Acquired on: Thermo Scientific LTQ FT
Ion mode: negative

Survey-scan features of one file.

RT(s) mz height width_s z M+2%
1976 1131.321 2.1e4 11 1 -
1976 1152.627 2.0e4 12 - -
1976 1118.929 1.8e4 11 2 -
1976 747.139 1.5e4 17 - -
1976 1204.515 1.4e4 11 - -
1976 1001.259 1.3e4 14 1 -
1976 627.080 9.5e3 14 - -
1977 271.061 3.0e4 19 - -
1977 1196.525 2.4e4 11 1 -
1977 1214.470 1.8e4 11 1 -
1977 1236.510 1.5e4 11 1 -
1977 695.113 8.7e3 15 - -
1977 1217.479 7.8e3 8 - -
1979 914.270 2.9e4 17 1 -
1979 741.122 1.7e4 17 - -
1979 673.086 1.6e4 14 - -
1979 645.084 1.4e4 14 - -
1979 1215.605 1.2e4 8 - -
1979 1020.507 1.0e4 5 - -
1979 853.117 1.0e4 17 - -
1979 628.153 7.5e3 6 - -
1979 1225.578 7.4e3 8 2 -
1979 695.128 6.4e3 8 - -
1979 877.333 5.7e3 28 - -
1980 1261.613 1.8e4 11 - -
1982 1366.597 1.2e4 6 - -
1982 1252.603 5.5e3 9 - -
1982 943.318 4.7e3 25 - -
1983 1102.277 5.3e3 13 - -
1985 798.222 7.3e3 10 - -
1985 671.075 7.3e3 11 - -
1985 813.342 5.1e3 8 - -
1987 495.115 3.0e4 13 1 -
1987 669.080 1.3e4 13 - -
1987 517.097 1.2e4 11 - -
1987 563.103 7.6e3 10 - -
1987 658.794 6.1e3 8 2 -
1988 660.295 1.0e4 11 2 -
1988 1275.591 6.3e3 14 1 -
1988 207.060 4.9e3 24 - -
1990 506.219 1.2e4 17 1 -
1990 1182.564 7.6e3 10 1 -
1990 288.947 5.8e3 24 - -
1990 774.200 5.3e3 16 - -
1990 324.055 5.3e3 13 - -
1990 516.124 5.1e3 19 - -
1991 287.056 3.0e4 17 1 -
1991 843.391 1.3e4 11 1 -
1991 987.280 1.0e4 11 1 -
1991 985.231 9.2e3 11 1 -
1991 513.103 8.8e3 13 - -
1991 264.968 5.7e3 25 - -
1991 619.061 5.0e3 13 - -
1991 590.147 4.9e3 10 - -
1991 568.074 4.9e3 22 - -
1991 309.038 4.9e3 16 - -
1993 1033.286 3.1e4 11 1 14
1993 557.093 2.2e4 13 1 -
1993 597.033 6.1e3 11 - -
1993 625.081 5.1e3 14 - -
1995 1211.577 4.0e4 11 1 22
1995 1071.232 3.4e4 9 1 19
1995 773.197 1.2e4 19 - -
1995 777.064 1.2e4 13 1 63
1995 795.312 1.2e4 13 1 -
1995 755.081 1.0e4 16 1 51
1995 1257.584 9.6e3 9 1 -
1995 286.950 9.1e3 25 - -
1995 671.088 8.8e3 9 - -
1995 665.069 8.1e3 14 - -
1995 416.090 7.7e3 25 - -
1995 884.223 7.6e3 14 1 -
1995 1093.213 6.9e3 11 1 -
1995 593.070 6.5e3 14 - -
1995 1340.619 6.2e3 8 1 -
1995 487.126 5.0e3 9 - -
1996 693.280 1.7e4 14 1 -
1996 839.339 1.7e4 13 1 14
1996 413.183 7.9e3 14 - -
1996 855.333 7.4e3 13 - -
1998 595.168 5.2e3 16 - -
1999 617.247 1.9e4 13 1 -
1999 933.263 6.2e3 15 - -
1999 349.106 5.2e3 25 - -
2001 717.310 3.4e4 11 2 -
2001 969.235 1.5e4 15 1 -
2001 1137.209 7.0e3 8 1 -
2001 607.132 5.6e3 13 - -
2003 1031.233 2.9e4 11 1 -
2003 1343.618 1.5e4 11 1 29
2003 709.201 9.2e3 9 - -
2003 963.246 6.3e3 8 - -
2004 939.221 1.3e4 9 1 -
2004 953.213 1.2e4 9 - -
2004 1056.247 8.2e3 9 - -
2004 631.262 7.5e3 11 - -
2007 939.281 1.4e4 9 - -
2007 905.242 1.0e4 10 - -
2007 517.097 6.7e3 11 - -
2007 477.199 5.3e3 12 - -
2008 923.287 6.3e3 9 - -
2008 798.222 4.9e3 10 - -
2010 1188.508 1.7e4 7 - -
2010 1200.449 1.2e4 8 - -
2010 669.078 1.1e4 11 - -
2010 566.098 8.7e3 13 - -
2010 563.102 7.4e3 10 - -
2011 1156.495 4.3e4 11 1 45
2011 1337.583 3.9e4 7 2 -
2011 1340.492 3.8e4 10 1 84
2011 1001.877 1.9e4 8 2 -
2011 1154.513 1.5e4 10 2 -
2011 859.195 1.3e4 11 - -
2011 1202.446 1.1e4 11 1 -
2013 1027.872 2.5e4 8 2 -
2013 799.821 2.0e4 10 2 -
2013 947.250 1.2e4 7 - -
2013 784.231 9.6e3 24 - -
2013 797.253 9.0e3 6 - -
2013 732.314 8.5e3 14 - -
2013 671.075 7.1e3 16 - -
2014 993.373 1.2e4 9 - -
2014 1245.441 1.1e4 10 - -
2014 1221.439 9.8e3 5 - -
2014 787.210 6.7e3 22 - -
2015 609.079 2.5e4 24 - -
2015 1209.937 1.4e4 8 2 -
2015 875.233 1.4e4 11 - -
2015 1004.375 1.3e4 7 - -
2017 523.146 2.3e4 21 - -
2017 723.069 1.9e4 27 - -
2017 499.086 1.6e4 12 - -
2017 933.193 1.2e4 9 - -
2017 658.081 8.6e3 21 - -
2017 850.214 8.4e3 18 - -
2018 903.215 4.4e4 14 1 37
2018 471.088 2.1e4 19 - -
2018 909.208 1.3e4 12 - -
2018 863.206 1.2e4 7 - -
2018 1220.935 8.6e3 9 - -
2018 1047.514 7.8e3 13 - -
2019 1301.359 3.0e4 9 1 -
2019 1321.351 2.8e4 10 1 -
2019 1118.295 2.2e4 7 2 -
2019 1301.864 2.1e4 9 2 -
2019 1083.292 1.9e4 8 2 -
2019 541.042 1.8e4 16 - -
2019 1299.343 1.2e4 5 - -
2019 495.037 1.1e4 20 - -
2019 936.228 1.1e4 13 - -
2019 313.072 8.6e3 11 - -
2021 1087.209 4.4e4 14 1 74
2021 901.231 4.0e4 12 2 -
2021 877.233 3.6e4 10 2 -
2021 513.041 1.7e4 19 - -
2021 866.733 1.5e4 11 - -
2021 563.071 1.5e4 21 - -
2021 977.722 1.2e4 7 - -
2021 957.271 1.0e4 6 - -
2021 537.079 9.6e3 24 - -
2022 515.038 1.7e4 13 - -
2022 549.184 1.2e4 13 - -
2022 1216.352 1.1e4 13 - -
2022 806.233 1.1e4 9 - -
2022 563.085 1.0e4 12 - -
2022 955.222 9.7e3 9 - -
2022 677.065 9.2e3 23 - -
2022 1135.408 8.4e3 9 2 -
2023 1383.592 3.9e4 8 1 -
2023 1125.414 3.7e4 9 2 -
2023 1001.223 3.0e4 12 1 -
2023 931.355 2.9e4 9 2 -
2023 657.076 2.7e4 20 - -
2023 615.095 2.3e4 29 - -
2023 918.848 1.2e4 9 - -
2023 496.110 1.1e4 13 - -
2023 1019.340 9.7e3 5 - -
2023 569.090 9.1e3 29 - -
2023 610.082 7.1e3 29 - -
2023 1166.918 5.3e3 5 - -
2024 908.353 4.0e4 8 2 -
2024 985.445 2.7e4 9 - -
2024 721.072 2.6e4 26 1 -
2024 923.207 1.6e4 10 - -
2024 908.245 1.2e4 9 2 -
2024 997.196 1.1e4 16 - -
2024 1085.439 1.1e4 4 - -
2024 1088.534 9.4e3 15 - -
2024 472.091 7.9e3 13 - -
2024 1018.337 6.2e3 7 - -
2026 949.969 1.9e4 11 - -
2026 1169.441 1.6e4 9 1 86
2026 629.158 1.0e4 9 - -
2026 1167.036 9.9e3 7 - -
2026 547.204 9.6e3 13 - -
2026 987.447 8.5e3 8 - -
2026 1109.204 7.0e3 9 - -
2027 1112.510 6.1e3 9 - -
2028 537.102 2.3e4 14 1 -
2028 353.088 2.3e4 14 - -
